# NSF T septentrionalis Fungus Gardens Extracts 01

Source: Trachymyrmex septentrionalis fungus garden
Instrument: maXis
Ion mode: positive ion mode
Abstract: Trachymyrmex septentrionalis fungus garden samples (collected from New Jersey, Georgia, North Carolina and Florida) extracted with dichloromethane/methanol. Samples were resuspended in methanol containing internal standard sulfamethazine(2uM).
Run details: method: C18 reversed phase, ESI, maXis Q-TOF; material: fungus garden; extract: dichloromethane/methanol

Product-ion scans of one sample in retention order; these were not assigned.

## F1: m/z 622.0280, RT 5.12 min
622.027 = 100.00, 589.084 = 16.92, 587.114 = 16.92, 540.004 = 62.16, 526.321 = 20.51
496.134 = 21.57, 481.078 = 20.51, 411.970 = 25.78, 317.081 = 16.70, 294.129 = 17.76
259.941 = 18.40, 237.044 = 24.52, 228.096 = 22.41, 196.065 = 17.13

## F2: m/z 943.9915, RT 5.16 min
943.999 = 100.00, 909.433 = 8.61, 820.857 = 9.12, 769.991 = 9.52, 721.251 = 8.31
703.251 = 8.81, 656.953 = 9.01, 655.015 = 8.21, 641.586 = 13.17, 576.771 = 12.16
544.270 = 10.03, 481.486 = 9.52, 478.122 = 8.72, 466.232 = 8.41

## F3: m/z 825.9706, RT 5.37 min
825.972 = 100.00, 692.957 = 11.10, 652.274 = 11.23, 596.028 = 14.07, 592.987 = 12.99
554.043 = 11.23, 493.249 = 10.96, 395.175 = 11.23, 338.252 = 12.59, 328.136 = 10.96
327.099 = 11.23, 314.006 = 15.43, 261.146 = 13.54, 205.115 = 13.26

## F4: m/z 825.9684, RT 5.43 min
825.968 = 100.00, 822.017 = 17.19, 770.310 = 5.21, 677.303 = 4.76, 627.731 = 6.82
609.189 = 5.53, 603.304 = 5.73, 559.570 = 5.53, 435.257 = 4.82, 422.172 = 5.40
398.702 = 6.56, 339.183 = 6.24, 298.971 = 7.53, 176.030 = 6.63

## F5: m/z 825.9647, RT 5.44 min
825.964 = 100.00, 823.012 = 8.85, 693.169 = 9.30, 672.698 = 8.04, 531.120 = 9.12
506.214 = 10.39, 493.303 = 8.67, 456.989 = 8.31, 433.119 = 9.30, 419.155 = 8.85
393.186 = 8.76, 369.204 = 8.85, 341.200 = 8.58, 239.915 = 7.59

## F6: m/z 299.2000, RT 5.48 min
299.203 = 100.00, 284.171 = 25.93, 283.282 = 9.16, 273.110 = 7.71, 269.150 = 7.15
253.193 = 21.57, 252.188 = 10.72, 248.140 = 12.18, 225.168 = 7.49, 224.984 = 7.49
197.135 = 8.38, 193.122 = 12.62, 185.139 = 10.39, 184.114 = 9.72

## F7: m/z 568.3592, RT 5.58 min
568.366 = 20.97, 550.357 = 19.95, 536.350 = 17.00, 524.234 = 12.17, 519.389 = 14.37
402.656 = 19.21, 386.241 = 13.05, 372.888 = 12.61, 335.193 = 12.17, 324.179 = 14.95
271.215 = 15.54, 260.925 = 12.61, 253.177 = 14.81, 184.075 = 100.00

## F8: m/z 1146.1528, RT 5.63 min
1101.999 = 8.78, 1091.701 = 10.42, 944.997 = 42.04, 943.991 = 100.00, 941.008 = 9.95
869.100 = 9.72, 701.153 = 8.43, 701.044 = 11.24, 560.854 = 9.25, 540.591 = 8.78
443.282 = 9.01, 409.170 = 9.60, 289.145 = 7.97, 225.146 = 30.32

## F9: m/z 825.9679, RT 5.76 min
825.961 = 100.00, 823.331 = 13.10, 823.007 = 15.11, 822.029 = 21.12, 805.452 = 13.23
739.147 = 10.56, 582.096 = 11.77, 550.721 = 12.43, 516.237 = 11.50, 484.048 = 11.77
437.199 = 14.71, 431.658 = 12.43, 373.188 = 11.23, 335.115 = 10.56

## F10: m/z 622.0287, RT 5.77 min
622.032 = 100.00, 601.091 = 9.25, 573.037 = 9.36, 534.999 = 9.36, 501.129 = 9.57
478.944 = 8.51, 452.686 = 8.73, 398.981 = 10.41, 369.214 = 8.83, 355.154 = 9.57
344.234 = 12.41, 315.189 = 11.99, 290.067 = 8.94, 245.151 = 8.20

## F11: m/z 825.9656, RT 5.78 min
825.966 = 100.00, 775.150 = 9.33, 771.111 = 11.78, 745.595 = 9.08, 654.390 = 9.33
546.206 = 9.94, 522.625 = 11.90, 437.185 = 14.48, 428.258 = 12.88, 413.289 = 9.69
384.104 = 10.43, 375.198 = 9.94, 329.175 = 8.71, 222.090 = 13.26

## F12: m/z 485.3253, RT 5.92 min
485.332 = 100.00, 468.296 = 5.92, 467.313 = 28.64, 449.299 = 6.68, 440.242 = 6.84
404.306 = 6.84, 356.219 = 8.20, 335.196 = 6.45, 325.219 = 6.38, 311.133 = 6.76
246.155 = 6.07, 225.110 = 7.29, 225.038 = 6.53, 175.150 = 6.99

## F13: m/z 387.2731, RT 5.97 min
387.271 = 100.00, 370.884 = 10.56, 353.136 = 7.61, 320.056 = 9.47, 310.928 = 9.31
285.171 = 11.33, 269.096 = 14.90, 267.148 = 9.63, 266.853 = 10.41, 265.153 = 10.56
255.077 = 6.99, 246.991 = 18.32, 243.212 = 11.80, 188.109 = 8.54

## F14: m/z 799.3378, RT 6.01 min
799.336 = 100.00, 741.322 = 11.83, 740.307 = 19.08, 739.320 = 44.68, 658.426 = 10.80
634.250 = 13.32, 619.301 = 12.43, 613.509 = 11.54, 572.648 = 11.24, 489.026 = 10.80
406.270 = 10.65, 353.219 = 14.50, 259.207 = 12.13, 237.170 = 19.23

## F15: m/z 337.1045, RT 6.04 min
337.102 = 100.00, 319.088 = 8.81, 313.139 = 9.81, 303.035 = 9.31, 261.186 = 11.07
257.237 = 17.36, 256.267 = 23.14, 255.141 = 10.94, 219.130 = 9.81, 202.165 = 8.68
199.154 = 9.69, 197.102 = 6.54, 189.132 = 9.94, 173.137 = 12.20

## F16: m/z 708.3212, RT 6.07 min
708.318 = 99.12, 649.303 = 48.19, 648.296 = 100.00, 633.234 = 16.55, 589.274 = 14.67
588.274 = 37.99, 528.250 = 17.70, 489.096 = 17.70, 468.243 = 22.88, 420.117 = 14.53
337.105 = 17.13, 266.194 = 15.39, 245.111 = 17.70, 184.076 = 14.53

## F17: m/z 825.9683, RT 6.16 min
825.966 = 100.00, 823.014 = 28.10, 822.018 = 20.74, 756.365 = 14.75, 704.704 = 17.05
702.224 = 16.59, 699.073 = 12.90, 695.964 = 15.21, 579.283 = 16.59, 554.683 = 16.13
426.134 = 20.28, 425.748 = 16.28, 423.318 = 12.45, 204.107 = 13.67

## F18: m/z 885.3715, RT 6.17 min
885.366 = 100.00, 869.488 = 16.56, 865.009 = 19.08, 843.990 = 37.30, 828.380 = 17.82
826.347 = 24.32, 825.350 = 44.02, 706.309 = 16.98, 659.742 = 18.44, 635.288 = 20.75
537.640 = 26.42, 416.991 = 17.40, 384.237 = 17.19, 265.160 = 23.27

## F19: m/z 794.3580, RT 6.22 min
794.352 = 100.00, 736.332 = 9.67, 735.347 = 17.04, 734.333 = 34.08, 674.316 = 13.16
614.297 = 9.19, 577.138 = 9.59, 572.269 = 7.05, 495.116 = 8.08, 456.222 = 8.72
350.124 = 6.58, 292.203 = 17.52, 259.201 = 7.68, 184.074 = 7.29

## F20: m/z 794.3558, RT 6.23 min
794.355 = 100.00, 735.330 = 21.24, 734.331 = 35.21, 674.313 = 8.65, 540.475 = 5.70
534.325 = 7.34, 500.243 = 7.34, 422.133 = 6.23, 383.897 = 7.87, 352.228 = 8.72
334.694 = 6.88, 293.208 = 7.15, 262.109 = 7.54, 259.137 = 6.88

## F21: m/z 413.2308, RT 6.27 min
413.228 = 100.00, 391.153 = 18.09, 387.258 = 18.09, 370.153 = 18.30, 358.105 = 23.40
352.863 = 18.93, 328.198 = 25.95, 321.074 = 20.00, 269.003 = 14.26, 255.202 = 20.42
247.079 = 16.17, 198.028 = 15.75, 186.995 = 14.26, 185.072 = 15.75

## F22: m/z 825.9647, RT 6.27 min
825.966 = 100.00, 821.996 = 16.13, 727.506 = 13.37, 672.759 = 13.51, 624.337 = 12.13
598.206 = 12.74, 516.715 = 14.75, 515.287 = 13.06, 333.103 = 12.90, 327.089 = 15.67
326.049 = 12.29, 279.072 = 14.59, 178.909 = 13.37, 164.983 = 12.74

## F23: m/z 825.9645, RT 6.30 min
825.965 = 100.00, 823.008 = 12.92, 822.009 = 17.99, 793.456 = 9.69, 755.543 = 9.69
733.773 = 11.30, 687.180 = 10.96, 623.055 = 9.92, 581.939 = 10.61, 531.097 = 11.07
425.292 = 16.49, 305.966 = 11.07, 264.904 = 12.92, 238.158 = 11.42

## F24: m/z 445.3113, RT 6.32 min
445.317 = 100.00, 411.100 = 7.82, 396.230 = 8.16, 393.201 = 9.84, 367.175 = 10.51
365.225 = 7.06, 363.192 = 44.24, 362.192 = 91.94, 315.194 = 9.50, 269.189 = 9.84
260.843 = 7.06, 223.154 = 7.15, 188.118 = 6.98, 184.075 = 9.34

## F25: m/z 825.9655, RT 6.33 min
825.965 = 100.00, 768.511 = 9.11, 690.678 = 9.00, 688.421 = 9.85, 603.178 = 9.32
585.067 = 7.20, 554.858 = 9.32, 554.157 = 7.31, 524.767 = 6.99, 519.041 = 8.26
515.812 = 7.52, 509.305 = 8.80, 315.189 = 8.15, 283.165 = 8.69

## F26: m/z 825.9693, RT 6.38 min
825.973 = 100.00, 690.207 = 12.46, 668.475 = 12.61, 657.227 = 12.30, 644.228 = 14.15
575.202 = 15.54, 558.260 = 12.00, 505.311 = 11.69, 494.799 = 11.69, 421.198 = 15.54
317.194 = 12.61, 304.147 = 15.70, 283.131 = 13.07, 271.204 = 11.85

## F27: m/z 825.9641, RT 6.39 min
825.963 = 100.00, 822.001 = 12.82, 742.464 = 11.54, 647.397 = 10.68, 618.202 = 12.54
543.911 = 10.97, 429.334 = 10.97, 423.165 = 14.53, 403.164 = 14.82, 394.301 = 10.54
392.254 = 10.83, 390.179 = 11.25, 339.196 = 13.54, 198.092 = 12.82

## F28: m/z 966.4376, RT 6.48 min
961.401 = 49.73, 921.984 = 43.89, 907.411 = 51.20, 906.406 = 100.00, 801.039 = 49.25
717.009 = 46.32, 691.298 = 54.61, 670.319 = 54.12, 612.310 = 46.81, 524.303 = 50.22
501.351 = 48.76, 486.244 = 44.86, 268.932 = 44.86, 181.013 = 48.27

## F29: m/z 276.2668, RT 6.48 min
276.268 = 100.00, 274.268 = 6.74, 260.170 = 9.77, 231.085 = 5.58, 224.129 = 7.90
220.089 = 12.21, 219.138 = 14.18, 218.890 = 3.49, 217.111 = 12.90, 215.185 = 15.11
207.040 = 11.74, 193.103 = 6.16

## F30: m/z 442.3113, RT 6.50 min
439.324 = 3.81, 385.325 = 4.17, 363.187 = 4.08, 362.186 = 6.70, 344.209 = 29.22
343.204 = 63.87, 315.113 = 4.89, 266.163 = 14.77, 265.159 = 100.00, 262.222 = 3.81
261.099 = 4.26, 223.117 = 8.01, 187.109 = 5.80, 178.084 = 4.85

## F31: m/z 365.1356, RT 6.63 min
363.191 = 64.17, 362.207 = 73.61, 284.292 = 64.17, 281.093 = 62.26, 273.219 = 89.65
259.238 = 66.04, 250.114 = 91.53, 248.129 = 67.92, 232.131 = 70.76, 230.093 = 65.10
226.130 = 64.17, 185.010 = 79.24, 184.083 = 100.00, 168.076 = 85.83

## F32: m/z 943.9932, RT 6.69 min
943.999 = 32.57, 682.219 = 6.59, 520.698 = 6.66, 475.197 = 8.07, 473.351 = 11.05
472.355 = 18.91, 471.347 = 100.00, 463.153 = 8.36, 453.342 = 6.80, 451.497 = 11.61
442.996 = 6.73, 368.970 = 6.52, 250.189 = 7.65, 204.084 = 6.94

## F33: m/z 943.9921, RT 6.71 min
943.996 = 100.00, 922.012 = 17.00, 834.997 = 14.81, 807.774 = 16.27, 745.216 = 13.34
688.847 = 15.17, 683.642 = 13.89, 682.629 = 19.92, 661.498 = 13.71, 472.353 = 19.92
437.341 = 16.46, 437.242 = 19.20, 370.881 = 14.62, 306.134 = 14.26

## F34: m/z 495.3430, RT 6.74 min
495.342 = 100.00, 493.344 = 13.81, 452.352 = 13.10, 451.347 = 24.78, 322.170 = 17.52
295.039 = 14.69, 293.125 = 11.86, 288.166 = 13.98, 283.166 = 14.16, 263.126 = 11.86
249.014 = 19.12, 205.158 = 20.70, 203.168 = 12.74, 184.072 = 14.16

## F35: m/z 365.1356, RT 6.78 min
365.136 = 100.00, 362.182 = 9.55, 340.232 = 10.42, 336.278 = 11.58, 313.201 = 11.00
301.215 = 16.06, 299.123 = 11.29, 290.144 = 10.71, 284.298 = 11.87, 255.210 = 42.11
230.103 = 14.48, 218.102 = 10.42, 197.128 = 9.12, 191.064 = 16.36

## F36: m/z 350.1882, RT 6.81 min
350.189 = 100.00, 333.217 = 4.38, 309.928 = 6.52, 307.144 = 6.83, 272.141 = 6.63
244.111 = 27.51, 220.116 = 8.97, 218.095 = 14.06, 198.107 = 8.15

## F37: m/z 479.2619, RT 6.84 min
479.260 = 100.00, 476.303 = 16.30, 391.084 = 8.67, 370.211 = 10.74, 365.142 = 23.29
294.907 = 8.67, 284.119 = 10.09, 283.127 = 8.28, 263.206 = 9.31, 261.152 = 8.92
245.140 = 11.65, 240.061 = 9.06, 213.131 = 12.55, 189.166 = 13.45

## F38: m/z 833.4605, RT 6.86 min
807.989 = 29.47, 759.094 = 13.44, 635.279 = 14.99, 634.381 = 12.40, 556.686 = 12.92
505.371 = 12.02, 495.309 = 13.05, 434.252 = 15.89, 384.909 = 12.02, 366.137 = 19.12
365.136 = 100.00, 319.656 = 12.02, 279.226 = 13.05, 184.081 = 13.44

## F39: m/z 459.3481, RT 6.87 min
459.353 = 82.96, 457.372 = 100.00, 441.330 = 22.95, 424.334 = 22.81, 421.351 = 13.16
413.341 = 27.66, 395.332 = 25.78, 288.203 = 19.19, 270.202 = 19.86, 269.199 = 16.91
227.179 = 18.12, 213.163 = 13.16, 187.149 = 19.19, 182.991 = 17.31

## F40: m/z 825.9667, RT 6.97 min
825.964 = 100.00, 823.030 = 12.82, 822.013 = 17.59, 786.450 = 14.90, 733.950 = 12.96
725.071 = 18.03, 693.015 = 12.07, 645.084 = 11.33, 610.317 = 14.31, 467.333 = 16.99
446.191 = 15.20, 356.951 = 11.47, 351.114 = 12.07, 184.072 = 15.50

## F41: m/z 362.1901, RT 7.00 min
362.196 = 100.00, 360.174 = 19.59, 323.090 = 12.02, 322.181 = 7.95, 299.052 = 11.09
286.163 = 17.37, 251.049 = 11.27, 246.123 = 15.34, 244.113 = 26.07, 230.892 = 11.65
229.093 = 12.76, 227.047 = 25.32, 219.103 = 12.94, 218.129 = 18.30

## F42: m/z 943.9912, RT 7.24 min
943.982 = 100.00, 820.780 = 17.54, 701.359 = 26.00, 684.687 = 18.60, 683.646 = 17.97
683.598 = 21.14, 682.637 = 22.41, 681.650 = 25.37, 666.652 = 18.18, 598.433 = 17.97
534.339 = 22.83, 429.242 = 20.72, 385.339 = 22.20, 365.162 = 17.76

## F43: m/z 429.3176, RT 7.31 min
429.317 = 100.00, 397.343 = 8.87, 394.197 = 5.39, 321.200 = 6.14, 302.213 = 5.39
267.168 = 4.91, 241.191 = 4.78, 239.066 = 5.33, 237.117 = 5.87, 229.103 = 5.66
224.152 = 5.05, 223.148 = 5.60, 217.117 = 6.35, 208.988 = 4.98

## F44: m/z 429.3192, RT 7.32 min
429.317 = 100.00, 426.428 = 7.21, 414.413 = 8.53, 411.374 = 9.34, 372.249 = 10.36
369.224 = 7.62, 355.290 = 7.62, 339.229 = 11.17, 318.908 = 7.21, 309.994 = 6.90
218.010 = 8.73, 199.142 = 6.90, 195.115 = 12.89, 173.132 = 13.00

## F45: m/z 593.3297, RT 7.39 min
593.329 = 100.00, 577.110 = 5.19, 510.241 = 7.82, 488.260 = 4.50, 466.250 = 5.19
461.373 = 6.51, 457.343 = 4.69, 421.138 = 5.26, 373.942 = 4.57, 371.339 = 5.82
340.207 = 4.94, 304.791 = 4.63, 287.174 = 4.63, 193.104 = 9.70

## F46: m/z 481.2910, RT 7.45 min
481.290 = 100.00, 479.254 = 18.48, 479.114 = 10.58, 478.319 = 8.75, 453.323 = 8.32
397.322 = 9.17, 396.314 = 10.30, 381.237 = 8.47, 326.286 = 12.41, 227.184 = 9.03
223.068 = 12.55, 189.029 = 9.59, 183.125 = 12.13, 178.047 = 13.54

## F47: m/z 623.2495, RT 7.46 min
623.256 = 79.79, 606.256 = 24.61, 605.246 = 83.06, 575.208 = 19.47, 574.219 = 34.40
573.211 = 67.72, 563.214 = 14.33, 546.226 = 43.36, 545.221 = 100.00, 540.016 = 24.73
529.224 = 17.80, 518.226 = 27.37, 499.219 = 21.39, 410.983 = 18.16

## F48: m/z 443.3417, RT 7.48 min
443.337 = 100.00, 353.849 = 9.62, 353.224 = 10.72, 350.079 = 9.31, 344.318 = 10.57
340.336 = 17.03, 336.260 = 11.83, 315.210 = 19.08, 305.172 = 15.93, 279.218 = 10.88
239.176 = 14.36, 218.075 = 11.83, 203.181 = 13.72, 181.124 = 10.88

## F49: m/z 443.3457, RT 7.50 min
396.323 = 57.13, 395.300 = 76.98, 389.259 = 68.26, 379.266 = 62.67, 369.203 = 65.08
368.262 = 62.67, 363.021 = 65.08, 355.293 = 57.13, 353.200 = 56.31, 259.152 = 65.08
231.088 = 55.54, 227.134 = 100.00, 213.138 = 88.06, 181.121 = 76.16

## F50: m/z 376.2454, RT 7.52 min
376.249 = 100.00, 359.189 = 13.38, 336.887 = 8.78, 317.232 = 6.53, 316.226 = 32.67
316.184 = 6.96, 306.109 = 7.82, 289.188 = 6.32, 264.126 = 33.08, 248.104 = 8.78
214.987 = 11.13, 210.186 = 8.03, 205.102 = 9.42, 204.102 = 8.35

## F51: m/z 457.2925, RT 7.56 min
455.330 = 62.19, 399.243 = 57.15, 387.099 = 100.00, 357.208 = 57.15, 323.114 = 71.46
300.248 = 80.65, 297.146 = 57.15, 275.077 = 66.38, 258.197 = 58.00, 243.138 = 82.36
214.131 = 87.40, 207.063 = 69.75, 203.177 = 77.32, 173.132 = 76.50

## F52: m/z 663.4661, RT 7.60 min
663.468 = 100.00, 661.399 = 6.52, 660.373 = 9.49, 603.302 = 7.72, 526.411 = 5.67
525.418 = 19.19, 491.374 = 5.88, 451.058 = 5.95, 382.724 = 7.93, 369.110 = 6.45
351.213 = 5.59, 309.132 = 6.30, 245.105 = 7.37, 185.030 = 9.00

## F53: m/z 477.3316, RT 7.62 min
477.332 = 100.00, 415.293 = 12.85, 363.303 = 6.52, 321.143 = 7.73, 315.110 = 10.71
303.825 = 9.41, 291.225 = 6.33, 286.168 = 6.80, 259.179 = 5.77, 254.957 = 8.47
233.051 = 9.50, 230.103 = 10.15, 184.105 = 7.64, 184.074 = 6.70

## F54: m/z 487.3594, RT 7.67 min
487.361 = 100.00, 418.139 = 2.28, 412.235 = 1.73, 375.259 = 2.11, 354.889 = 2.83
354.098 = 1.75, 299.994 = 1.80, 299.194 = 1.73, 285.117 = 2.06, 265.162 = 1.75
219.133 = 2.21, 203.104 = 1.90, 181.120 = 1.68, 167.082 = 1.97

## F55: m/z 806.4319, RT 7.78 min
806.439 = 100.00, 804.474 = 14.21, 747.399 = 37.48, 746.432 = 15.32, 746.393 = 19.08
519.303 = 13.93, 366.139 = 14.90, 331.220 = 13.93, 326.141 = 17.41, 312.191 = 14.76
300.913 = 14.06, 266.196 = 18.52, 241.148 = 15.32, 184.069 = 19.92

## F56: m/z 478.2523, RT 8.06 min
478.251 = 100.00, 416.219 = 1.82, 411.207 = 2.11, 364.180 = 2.34, 327.304 = 2.55
307.114 = 2.29, 260.032 = 1.84, 258.126 = 2.84, 256.121 = 1.95, 246.122 = 2.39
245.112 = 1.84, 244.112 = 10.14, 231.107 = 3.27, 230.097 = 1.82

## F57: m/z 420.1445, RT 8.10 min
401.361 = 15.72, 380.049 = 10.83, 346.156 = 9.80, 335.163 = 12.63, 285.061 = 13.01
284.058 = 100.00, 274.100 = 9.53, 270.053 = 12.37, 259.074 = 9.28, 256.259 = 13.92
252.090 = 10.44, 250.074 = 16.75, 243.066 = 9.80, 167.998 = 10.18

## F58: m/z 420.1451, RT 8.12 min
418.335 = 3.71, 286.057 = 10.40, 285.058 = 12.47, 284.056 = 100.00, 283.865 = 3.18
251.076 = 5.25, 250.068 = 6.65, 233.079 = 5.29, 225.130 = 3.32, 224.049 = 5.87
223.063 = 4.24, 201.108 = 4.38, 193.096 = 3.85, 167.997 = 9.82

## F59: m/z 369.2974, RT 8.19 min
369.296 = 34.57, 345.155 = 8.64, 312.321 = 8.51, 310.157 = 10.06, 305.040 = 8.39
299.246 = 9.03, 258.981 = 6.58, 254.894 = 8.51, 220.182 = 20.26, 219.174 = 100.00
203.172 = 5.03, 202.151 = 8.91, 199.968 = 9.55

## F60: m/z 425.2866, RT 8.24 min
425.290 = 100.00, 423.304 = 6.03, 422.302 = 20.20, 407.243 = 6.95, 406.298 = 10.69
405.294 = 13.62, 404.295 = 24.50, 311.293 = 7.68, 255.210 = 6.49, 229.142 = 5.85
229.116 = 7.13, 198.086 = 10.33, 184.032 = 10.05, 175.144 = 7.04

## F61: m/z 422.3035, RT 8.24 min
422.302 = 100.00, 406.344 = 3.61, 406.297 = 8.14, 405.359 = 2.64, 405.299 = 23.08
404.296 = 59.13, 399.235 = 3.41, 361.264 = 3.20, 310.312 = 3.51, 310.257 = 2.64
275.115 = 4.17, 226.040 = 2.64, 197.138 = 4.88, 184.081 = 4.88

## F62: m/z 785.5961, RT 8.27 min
782.500 = 6.58, 582.866 = 5.73, 554.248 = 6.06, 423.309 = 14.20, 422.373 = 5.86
422.301 = 100.00, 407.059 = 6.06, 405.286 = 6.45, 404.288 = 31.13, 403.282 = 6.19
369.242 = 6.84, 213.042 = 7.17, 184.073 = 32.37, 182.043 = 6.38

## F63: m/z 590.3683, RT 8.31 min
590.371 = 27.93, 565.279 = 15.88, 564.228 = 10.52, 561.242 = 7.63, 534.256 = 39.21
533.258 = 100.00, 530.341 = 16.19, 519.230 = 8.55, 518.231 = 8.06, 462.239 = 10.96
460.230 = 9.78, 418.221 = 9.78, 411.355 = 11.14, 280.155 = 23.01

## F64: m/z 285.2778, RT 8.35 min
283.278 = 44.57, 269.226 = 78.27, 267.286 = 78.27, 245.146 = 86.95, 211.152 = 67.41
183.088 = 100.00, 168.087 = 78.27

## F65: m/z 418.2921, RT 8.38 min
418.296 = 100.00, 415.361 = 6.76, 388.285 = 8.83, 346.215 = 6.07, 306.170 = 63.18
305.156 = 10.62, 304.153 = 13.51, 196.082 = 11.04

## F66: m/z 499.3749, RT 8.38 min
428.351 = 9.62, 385.206 = 9.74, 366.253 = 10.89, 254.136 = 39.16, 253.209 = 12.28
237.129 = 16.69, 236.129 = 100.00, 234.113 = 10.31, 209.117 = 9.74, 208.127 = 11.58
190.121 = 61.87, 182.122 = 13.56, 181.114 = 12.40, 180.143 = 11.24

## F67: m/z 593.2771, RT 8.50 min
591.555 = 11.74, 591.384 = 10.78, 591.340 = 12.01, 591.258 = 100.00, 534.251 = 12.54
533.252 = 24.62, 531.325 = 15.77, 531.244 = 17.70, 434.301 = 14.81, 425.298 = 10.52
297.151 = 9.64, 281.134 = 11.22, 263.126 = 11.92, 174.142 = 10.43

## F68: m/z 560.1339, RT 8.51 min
560.132 = 100.00, 535.224 = 5.79, 523.386 = 5.51, 502.357 = 5.65, 373.093 = 5.51
359.057 = 7.54, 357.072 = 10.47, 356.079 = 9.49, 310.220 = 6.07, 281.052 = 6.49
243.028 = 5.72, 225.071 = 7.89, 223.204 = 5.58, 223.065 = 5.86

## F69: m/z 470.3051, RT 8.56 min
468.261 = 9.09, 451.216 = 8.83, 438.334 = 9.00, 422.314 = 5.75, 344.213 = 12.09
343.205 = 43.82, 327.125 = 5.32, 291.001 = 6.43, 266.164 = 12.95, 265.157 = 100.00
242.122 = 4.80, 229.198 = 6.17, 223.107 = 6.17, 209.098 = 6.00

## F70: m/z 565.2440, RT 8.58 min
565.243 = 100.00, 537.247 = 13.48, 523.259 = 6.90, 522.267 = 7.94, 521.250 = 13.84
505.250 = 6.03, 504.233 = 7.26, 503.244 = 41.50, 492.212 = 10.21, 477.262 = 6.71
475.240 = 6.62, 452.216 = 7.31, 309.286 = 5.58, 268.178 = 5.81

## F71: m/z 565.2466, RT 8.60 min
565.243 = 100.00, 563.379 = 16.88, 522.263 = 16.77, 521.259 = 35.42, 504.334 = 14.15
503.237 = 21.39, 494.263 = 15.14, 477.267 = 12.06, 454.244 = 13.93, 452.222 = 11.29
360.262 = 12.94, 278.140 = 17.10, 272.205 = 10.86, 256.047 = 11.73

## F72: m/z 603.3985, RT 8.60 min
603.395 = 100.00, 601.426 = 12.70, 566.252 = 12.55, 543.370 = 53.56, 431.233 = 14.89
407.212 = 11.39, 325.209 = 33.86, 320.260 = 12.41, 296.174 = 13.43, 291.128 = 17.08
286.982 = 11.39, 242.094 = 18.84, 223.138 = 12.12, 181.079 = 13.87

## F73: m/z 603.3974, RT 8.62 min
603.400 = 100.00, 543.392 = 28.71, 539.381 = 14.65, 521.399 = 15.25, 517.304 = 13.90
491.268 = 16.44, 446.293 = 15.39, 387.259 = 13.16, 373.352 = 15.54, 363.196 = 14.95
325.208 = 13.90, 289.143 = 13.76, 256.130 = 14.20, 247.138 = 16.44

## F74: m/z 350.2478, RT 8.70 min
350.249 = 100.00, 335.224 = 14.21, 319.193 = 3.62, 314.224 = 2.78, 310.304 = 4.85
308.198 = 5.81, 250.047 = 6.27, 216.959 = 4.46, 202.866 = 6.91, 173.083 = 4.85

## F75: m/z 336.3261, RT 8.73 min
336.323 = 100.00, 296.152 = 14.39, 256.268 = 19.42, 254.248 = 43.16, 253.125 = 15.28
252.266 = 14.75, 236.104 = 9.71, 222.141 = 15.11, 212.235 = 8.09, 212.209 = 19.07
201.165 = 10.07, 199.156 = 12.23, 198.183 = 18.35, 184.174 = 15.65

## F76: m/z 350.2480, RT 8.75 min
350.249 = 100.00, 335.223 = 6.57, 334.217 = 17.41, 322.204 = 5.46, 321.217 = 7.04
283.334 = 6.02, 229.053 = 7.59

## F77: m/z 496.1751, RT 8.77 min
496.173 = 100.00, 494.278 = 61.13, 418.129 = 27.05, 382.312 = 22.29, 379.100 = 45.14
378.093 = 69.73, 351.000 = 19.04, 331.264 = 21.90, 315.188 = 27.25, 293.292 = 17.14
291.199 = 26.66, 248.109 = 23.62, 209.078 = 16.76, 208.024 = 19.04

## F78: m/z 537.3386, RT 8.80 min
537.345 = 100.00, 535.488 = 44.53, 535.329 = 33.94, 535.254 = 12.19, 477.316 = 31.40
426.220 = 17.29, 425.206 = 14.21, 423.194 = 12.62, 365.190 = 13.26, 282.274 = 12.83
279.116 = 11.03, 213.078 = 46.12, 195.062 = 26.51, 189.167 = 10.71

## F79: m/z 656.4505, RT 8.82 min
640.427 = 28.91, 639.424 = 68.51, 584.362 = 25.61, 583.363 = 46.04, 527.294 = 28.54
448.291 = 27.08, 332.293 = 21.00, 329.214 = 17.49, 325.024 = 17.13, 284.207 = 16.58
277.109 = 16.58, 265.149 = 16.76, 219.177 = 100.00, 209.184 = 19.70

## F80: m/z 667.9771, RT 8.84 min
666.424 = 100.00, 665.458 = 42.75, 570.357 = 33.79, 563.380 = 27.37, 545.140 = 23.74
503.319 = 27.10, 475.331 = 24.30, 447.285 = 33.52, 406.230 = 32.69, 307.233 = 23.46
291.221 = 46.09, 277.227 = 28.22, 271.212 = 33.25, 186.124 = 29.61

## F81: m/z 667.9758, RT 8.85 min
666.432 = 46.26, 665.421 = 81.05, 621.428 = 61.23, 605.424 = 45.39, 563.362 = 77.98
561.365 = 57.71, 505.339 = 100.00, 503.346 = 48.46, 447.297 = 44.92, 389.238 = 65.62
386.252 = 48.90, 348.965 = 45.39, 331.209 = 79.74, 186.119 = 49.34

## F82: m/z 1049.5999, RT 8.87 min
1049.594 = 100.00, 853.017 = 16.24, 665.412 = 17.85, 609.361 = 16.08, 592.282 = 12.54
568.561 = 17.69, 553.335 = 13.18, 522.409 = 12.38, 489.294 = 14.31, 426.126 = 14.31
390.172 = 14.31, 338.929 = 12.87, 332.154 = 12.87, 243.051 = 14.64

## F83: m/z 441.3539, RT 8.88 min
441.354 = 100.00, 423.371 = 7.20, 423.319 = 4.28, 401.171 = 8.83, 399.307 = 15.11
383.336 = 5.01, 358.362 = 9.66, 309.217 = 5.10, 297.271 = 9.75, 257.227 = 7.47
241.189 = 7.83, 225.162 = 6.74, 208.125 = 8.01, 199.020 = 8.01

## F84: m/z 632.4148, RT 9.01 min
632.410 = 100.00, 630.400 = 25.44, 630.280 = 17.11, 629.399 = 13.27, 574.391 = 8.26
573.395 = 14.38, 572.390 = 30.03, 308.146 = 16.00, 293.172 = 21.01, 266.140 = 9.31
263.143 = 10.30, 262.141 = 8.09, 211.096 = 56.05, 193.134 = 8.44

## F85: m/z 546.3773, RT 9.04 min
546.377 = 100.00, 544.357 = 10.59, 543.417 = 6.54, 507.324 = 3.57, 489.318 = 8.40
435.256 = 3.51, 434.253 = 27.47, 432.233 = 6.67, 265.143 = 4.01, 265.071 = 3.67
244.086 = 3.79, 237.076 = 3.35, 227.091 = 4.17, 183.066 = 9.33

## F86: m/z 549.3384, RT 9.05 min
549.339 = 48.93, 547.378 = 87.79, 546.377 = 100.00, 492.337 = 9.63, 490.321 = 17.46
489.318 = 20.46, 439.237 = 11.52, 437.215 = 46.26, 435.245 = 14.27, 434.252 = 23.73
378.199 = 12.21, 377.190 = 31.13, 243.080 = 9.20, 183.074 = 10.66

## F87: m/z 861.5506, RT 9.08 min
803.491 = 14.22, 787.479 = 16.75, 732.418 = 23.01, 731.408 = 28.78, 563.225 = 31.45
529.325 = 15.42, 528.311 = 18.92, 527.299 = 68.80, 472.240 = 27.22, 471.240 = 100.00
416.174 = 34.23, 415.179 = 88.92, 406.221 = 17.71, 205.120 = 13.73

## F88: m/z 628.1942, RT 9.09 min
373.084 = 14.37, 360.030 = 15.84, 359.027 = 38.04, 357.065 = 21.59, 356.071 = 36.33
355.070 = 100.00, 341.021 = 11.65, 299.062 = 57.76, 286.011 = 13.68, 285.010 = 47.56
281.050 = 18.98, 266.138 = 11.20, 225.042 = 24.74, 223.062 = 28.49

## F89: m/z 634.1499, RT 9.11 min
634.152 = 59.16, 632.450 = 27.62, 632.411 = 65.60, 631.392 = 20.14, 521.343 = 19.79
491.335 = 27.46, 477.317 = 44.40, 313.158 = 20.50, 294.181 = 23.18, 293.171 = 50.63
284.145 = 26.02, 266.138 = 100.00, 248.130 = 92.72, 226.040 = 21.92

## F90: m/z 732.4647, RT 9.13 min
732.468 = 100.00, 673.461 = 7.29, 672.441 = 23.69, 594.430 = 5.49, 590.485 = 4.80
589.473 = 5.16, 573.479 = 9.72, 561.332 = 4.10, 393.294 = 6.85, 324.200 = 3.93
317.244 = 4.48, 307.173 = 6.06, 306.168 = 11.68, 288.163 = 4.37

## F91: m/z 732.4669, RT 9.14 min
732.467 = 100.00, 730.449 = 6.77, 729.497 = 5.80, 673.438 = 5.70, 672.451 = 14.86
620.326 = 7.84, 612.438 = 9.52, 573.487 = 6.36, 537.339 = 5.55, 366.191 = 7.58
306.170 = 30.83, 288.153 = 9.72, 277.219 = 7.89, 249.108 = 7.94
